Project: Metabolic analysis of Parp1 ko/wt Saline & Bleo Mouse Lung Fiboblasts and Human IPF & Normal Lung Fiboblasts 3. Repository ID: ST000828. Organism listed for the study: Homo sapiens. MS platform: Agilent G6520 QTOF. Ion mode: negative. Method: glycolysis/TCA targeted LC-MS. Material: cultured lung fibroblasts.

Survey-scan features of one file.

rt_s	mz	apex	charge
9	143.107	1.5e3	-
26	796.015	1.2e3	-
47	174.990	1.3e3	-
50	176.988	1.1e3	-
68	284.267	1.7e3	-
75	281.247	1.2e3	-
77	121.031	1.4e3	-
84	171.137	2.0e3	-
84	121.035	1.2e3	-
85	256.235	2.6e3	-
94	941.204	1.3e4	1
95	867.185	2.0e4	1
95	943.203	1.5e4	1
95	1016.224	6.2e3	-
95	948.195	1.1e3	-
96	165.040	1.8e5	1
96	179.055	3.0e3	1
96	799.158	1.9e3	-
96	243.056	1.2e3	-
97	239.059	2.1e5	1
97	313.077	1.6e5	1
97	223.027	1.5e5	1
97	297.046	5.6e4	1
97	149.008	3.5e4	1
97	91.021	3.1e4	1
97	793.166	2.3e4	1
97	719.147	2.2e4	1
97	371.064	1.6e4	1
97	253.075	3.6e3	1
97	357.013	2.0e3	-
97	341.072	1.7e3	-
97	375.043	1.2e3	-
97	267.055	1.1e3	-
98	645.129	1.6e4	1
98	571.109	1.0e4	1
98	373.056	6.3e3	-
98	241.216	2.0e3	-
98	221.048	1.8e3	-
98	431.035	1.3e3	-
99	447.064	1.7e3	1
99	208.071	1.5e3	-
99	359.061	1.5e3	-
99	285.043	1.1e3	-
100	497.090	4.7e3	1
101	423.073	1.5e3	-
106	274.052	1.4e3	-
107	1030.011	4.9e3	-
108	208.936	1.4e3	-
113	1091.241	9.7e3	1
113	505.052	1.1e3	-
114	1017.221	1.6e4	1
114	1090.243	8.6e3	-
114	1089.242	7.3e3	-
114	881.023	2.5e3	-
114	1062.017	1.8e3	-
115	1015.223	1.3e4	1
115	1165.259	4.8e3	1
115	1163.261	3.6e3	1
115	780.028	1.9e3	-
117	948.193	1.6e3	1
117	729.139	1.3e3	-
118	359.058	2.6e3	1
120	423.067	1.8e3	1
121	217.002	4.4e3	-
122	358.012	1.8e3	-
122	432.032	1.4e3	-
122	343.068	1.1e3	-
122	803.159	1.1e3	-
122	416.978	1.1e3	-
124	254.078	2.0e3	-
125	373.055	1.5e4	-
125	357.014	5.6e3	-
125	243.055	3.9e3	-
125	375.046	2.8e3	-
125	311.080	1.7e3	-
125	449.063	1.7e3	-
125	147.029	1.6e3	-
125	180.057	1.4e3	-
125	222.049	1.3e3	-
126	149.009	9.3e4	1
126	224.028	8.3e4	-
126	447.065	4.5e3	-
126	655.119	1.1e3	-
127	240.060	1.3e5	-
127	314.078	1.3e5	-
127	91.022	8.2e4	-
127	315.075	7.5e4	1
127	225.025	5.2e4	-
127	242.057	1.2e4	-
127	282.997	2.3e3	1
127	415.090	2.2e3	1
127	385.096	1.3e3	-
127	118.965	1.3e3	-
127	169.035	1.2e3	-
127	318.075	1.1e3	-
128	374.054	4.5e3	-
128	227.024	2.6e3	-
128	285.041	1.8e3	-
128	360.058	1.2e3	-
128	227.200	1.2e3	-
129	299.041	2.8e4	-
129	221.048	5.2e3	-
129	431.032	3.4e3	-
129	445.082	2.2e3	-
131	92.022	6.4e3	-
131	317.074	4.8e3	-
131	93.019	3.3e3	-
131	301.036	2.7e3	-
131	401.038	1.4e3	-
132	226.026	7.7e3	-
132	163.061	1.6e3	-
133	165.040	5.1e5	1
133	313.078	4.4e5	-
133	223.028	4.3e5	-
133	297.046	1.4e5	1
133	371.064	3.8e4	1
133	341.072	3.6e3	-
134	239.059	6.1e5	-
134	241.057	7.4e4	-
134	253.075	9.4e3	1
134	505.049	2.0e3	-
134	209.067	1.2e3	-
135	179.055	8.3e3	-
135	300.041	6.3e3	-
135	267.054	3.0e3	-
135	448.063	2.1e3	-
135	285.043	1.6e3	-
137	281.014	1.4e3	-
138	206.996	1.5e3	-
138	281.247	1.2e3	-
142	176.989	1.3e3	-
144	943.203	3.4e4	1
144	941.204	3.1e4	1
144	1015.223	1.3e4	-
144	1019.221	7.5e3	-
144	967.998	2.9e3	-
145	793.167	7.1e4	1
145	719.148	7.0e4	1
145	645.129	5.6e4	1
145	867.186	5.2e4	1
145	571.110	3.5e4	1
145	575.105	6.5e3	1
145	349.054	1.2e3	-
146	497.091	1.4e4	1
146	1033.986	3.4e3	1
146	501.085	2.4e3	-
146	1007.992	1.3e3	-
147	996.011	1.7e5	1
147	727.992	1.7e4	-
147	966.996	1.4e4	-
147	581.957	4.3e3	1
147	941.002	4.0e3	1
147	693.971	2.1e3	-
147	874.176	1.9e3	-
147	305.247	1.4e3	-
147	897.019	1.4e3	-
147	121.035	1.1e3	-
147	1046.006	1.1e3	-
148	423.073	4.0e3	1
148	151.054	2.1e3	-
148	577.102	1.1e3	-
151	955.972	4.9e5	1
151	119.036	3.1e5	1
151	940.000	1.7e4	-
151	855.977	1.6e4	1
151	982.993	1.6e4	1
151	827.985	5.7e3	1
151	715.972	3.5e3	-
151	728.994	2.8e3	-
151	150.933	2.3e3	-
151	152.931	2.0e3	-
151	357.929	1.3e3	-
151	593.976	1.2e3	-
152	755.982	3.4e3	1
152	796.021	1.7e3	-
152	1008.003	1.5e3	1
153	116.928	5.3e3	-
153	1005.969	2.8e3	1
153	249.033	1.7e3	-
153	768.530	1.6e3	1
153	884.006	1.4e3	1
154	311.081	5.4e3	1
154	121.033	1.1e3	-
155	239.059	6.9e4	1
155	165.040	6.2e4	1
155	223.027	5.1e4	1
155	313.077	4.9e4	1
155	297.046	1.9e4	1
155	149.009	1.2e4	-
155	409.309	1.0e4	1
155	91.022	9.9e3	-
155	371.064	6.6e3	1
155	233.153	5.4e3	-
155	235.180	3.3e3	-
155	150.009	1.8e3	-
155	253.075	1.4e3	-
157	134.894	1.6e4	-
157	136.891	6.1e3	-
157	135.894	1.7e3	-
159	179.057	1.4e3	-
